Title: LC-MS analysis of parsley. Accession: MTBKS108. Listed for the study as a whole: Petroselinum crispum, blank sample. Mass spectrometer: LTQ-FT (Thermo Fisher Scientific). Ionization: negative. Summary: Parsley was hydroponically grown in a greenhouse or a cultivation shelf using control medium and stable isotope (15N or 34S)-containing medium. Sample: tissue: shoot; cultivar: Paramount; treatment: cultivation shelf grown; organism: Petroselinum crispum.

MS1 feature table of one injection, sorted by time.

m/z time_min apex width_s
507.2080 37.04 1.0e6 39
755.2400 37.09 2.5e5 12
837.3400 37.19 1.8e5 14
763.2485 37.22 1.7e5 16
447.1502 37.27 6.8e6 17
401.1450 37.27 1.3e6 17
849.3028 37.27 5.2e5 14
877.2976 37.27 1.8e5 16
817.3134 37.27 1.7e5 17
464.1411 37.27 1.4e5 19
565.2501 37.35 3.3e5 14
727.2446 37.38 7.9e5 11
737.2868 37.38 1.4e5 16
475.1457 37.46 1.4e5 16
563.2343 37.62 7.3e5 14
509.2239 37.62 5.7e5 19
459.1508 37.62 1.4e5 22
695.1447 37.69 2.5e6 19
485.2239 37.69 7.6e5 12
1135.3753 37.69 1.8e5 11
765.3185 37.72 2.2e5 12
1021.2477 37.72 1.7e5 19
439.1820 37.77 2.9e5 13
437.1664 37.77 1.9e5 16
719.2764 37.77 1.4e5 11
651.1928 37.80 1.8e5 13
325.0928 37.82 3.5e5 18
375.1660 37.97 1.4e5 30
725.1556 38.15 6.2e6 18
583.2029 38.15 8.2e5 25
681.1672 38.15 1.8e5 20
511.2397 38.15 1.7e5 13
433.2079 38.17 2.4e5 10
1165.3852 38.19 2.3e5 15
769.1979 38.24 2.3e5 12
485.2236 38.27 1.7e6 17
439.2185 38.27 2.0e5 18
661.2745 38.32 2.2e5 14
767.3340 38.32 1.8e5 13
509.2240 38.35 2.5e5 14
433.2079 38.48 3.1e5 11
327.1085 38.48 1.9e5 19
377.1815 38.56 6.6e5 12
799.2089 38.61 4.8e5 12
457.1925 38.66 4.9e5 14
431.1918 38.85 2.7e6 14
427.1819 38.85 9.0e5 16
883.4176 38.85 3.5e5 14
893.4022 38.85 1.5e5 14
879.4078 38.85 1.4e5 16
531.1354 38.87 2.9e5 25
381.1766 38.87 1.8e5 11
1081.3418 38.89 3.2e5 13
1077.3321 38.89 1.7e5 15
507.2081 38.92 8.9e5 21
707.3131 38.95 1.5e5 15
695.1456 38.97 6.0e5 15
651.1564 38.97 1.5e5 18
629.2449 39.03 2.7e5 16
498.1616 39.20 1.3e5 24
725.1563 39.23 2.1e5 18
433.2078 39.45 4.3e5 13
505.1927 39.56 2.2e5 20
427.1818 39.61 7.6e5 14
569.2086 39.61 1.7e5 29
381.1765 39.61 1.6e5 12
509.2236 39.63 1.1e6 15
725.1565 39.68 1.6e5 18
497.2237 39.84 6.4e5 19
543.1356 39.87 3.0e5 23
365.1816 39.92 2.4e5 16
549.1824 40.00 5.2e5 14
461.1665 40.03 1.3e5 15
509.2238 40.09 6.1e5 19
583.2031 40.09 2.7e5 17
433.2079 40.12 3.1e5 16
361.1503 40.15 5.2e5 14
683.2765 40.23 3.7e5 17
709.3289 40.23 1.5e5 15
277.1292 40.27 2.0e5 8
781.1458 40.30 1.2e6 16
735.2715 40.34 4.7e5 13
627.2507 40.37 4.2e5 19
477.1616 40.37 3.0e5 15
753.2822 40.41 7.7e5 15
321.1192 40.41 2.5e5 26
323.1348 40.48 1.6e5 26
643.2449 40.52 4.9e6 22
733.2195 40.52 8.2e5 17
277.1293 40.52 4.2e5 22
411.0934 40.52 2.5e5 27
785.3456 40.52 2.1e5 17
811.1943 40.52 1.8e5 15
667.2819 40.55 3.7e5 26
759.3295 40.59 3.5e5 13
783.3297 40.63 2.4e5 26
483.2086 40.63 1.7e5 15
497.2242 40.63 1.7e5 15
811.1570 40.70 5.5e5 18
737.2873 40.70 3.4e5 12
547.2399 40.76 2.0e5 17
827.2614 40.76 1.7e5 13
461.1662 40.82 9.2e5 14
415.1609 40.82 1.7e5 14
501.2190 40.93 1.7e5 13
499.2395 40.95 7.2e5 16
507.2080 41.01 1.1e6 15
893.4232 41.01 1.5e5 13
901.3919 41.04 2.1e5 12
879.3713 41.04 1.4e5 12
439.1818 41.06 9.3e5 17
785.3450 41.09 1.9e5 12
391.1609 41.13 4.2e5 19
511.1458 41.13 2.0e5 20
569.2238 41.33 2.4e5 15
597.2398 41.36 2.2e5 13
485.2240 41.45 2.2e5 28
509.2239 41.48 4.3e5 14
511.2396 41.48 2.3e5 25
517.1563 41.48 1.3e5 28
789.3195 41.60 3.0e5 13
791.3357 41.60 1.3e5 13
659.2202 41.63 1.8e5 18
819.2939 41.66 1.6e5 11
523.2039 41.69 4.0e5 15
469.1356 41.69 1.4e5 17
749.2302 41.72 1.4e6 15
849.3045 41.72 9.5e5 13
785.2886 41.75 8.0e5 13
505.1934 41.75 1.4e5 18
779.3353 41.78 1.1e6 13
499.2406 41.78 1.8e5 14
325.0928 41.84 5.7e6 26
787.3045 41.84 3.8e5 31
651.1925 41.87 2.5e7 20
743.2771 41.90 2.1e6 18
923.2845 41.90 9.9e5 13
597.1834 41.90 9.0e5 15
741.2624 41.90 3.0e5 28
915.2800 41.90 2.6e5 16
797.2887 41.93 5.3e5 17
799.3053 41.93 2.5e5 18
721.2936 41.93 2.5e5 15
751.3045 41.93 1.5e5 13
737.1939 41.99 8.0e5 11
780.2729 41.99 3.1e5 13
663.1933 42.02 2.2e5 15
411.0934 42.06 3.3e5 19
697.2349 42.06 1.8e5 13
371.1347 42.16 1.8e5 16
509.2240 42.21 1.7e5 17
609.1456 42.27 7.1e5 12
549.2551 42.29 5.8e5 12
511.2394 42.43 4.3e5 15
499.2397 42.46 1.4e5 18
507.2080 42.49 8.8e5 27
547.2395 42.52 3.8e5 13
587.1981 42.72 2.0e5 18
1179.3644 42.78 2.6e5 15
591.1926 42.78 1.3e5 24
589.1763 42.81 2.1e6 17
1278.4124 42.81 1.5e5 11
1109.3734 42.87 1.8e5 13
549.2556 42.90 2.7e5 13
565.1920 42.93 2.1e6 15
469.1351 42.99 4.3e5 26
567.2082 43.06 1.7e5 17
734.2288 43.09 1.4e6 11
688.2240 43.09 4.7e5 11
643.2240 43.15 1.5e5 14
732.2142 43.18 1.8e5 14
839.3355 43.22 1.4e5 16
749.2874 43.43 1.6e5 26
771.2714 43.43 1.5e5 17
357.1192 43.50 1.5e5 23
711.2137 43.53 6.2e5 19
547.2397 43.53 4.9e5 15
857.3453 43.53 2.4e5 13
347.1170 43.53 1.6e5 23
311.1136 43.53 1.6e5 21
703.2279 43.53 1.4e5 19
591.1931 43.64 1.6e5 15
732.2136 43.79 4.9e5 16
764.2404 43.86 1.6e5 14
375.1660 43.86 1.5e5 16
569.2452 44.08 1.6e5 14
675.1765 44.15 1.7e6 19
453.1978 44.15 1.6e5 16
533.1876 44.27 2.2e5 15
463.1822 44.34 2.1e5 15
509.2239 44.37 4.2e5 16
549.2547 44.45 1.7e6 13
503.2499 44.45 2.0e5 12
785.1930 44.48 5.0e5 15
503.1771 44.51 2.2e5 13
811.1935 44.62 2.2e5 15
441.1974 44.64 1.3e6 12
395.1921 44.64 3.8e5 12
827.3555 44.70 3.0e5 11
807.2934 44.73 2.3e5 10
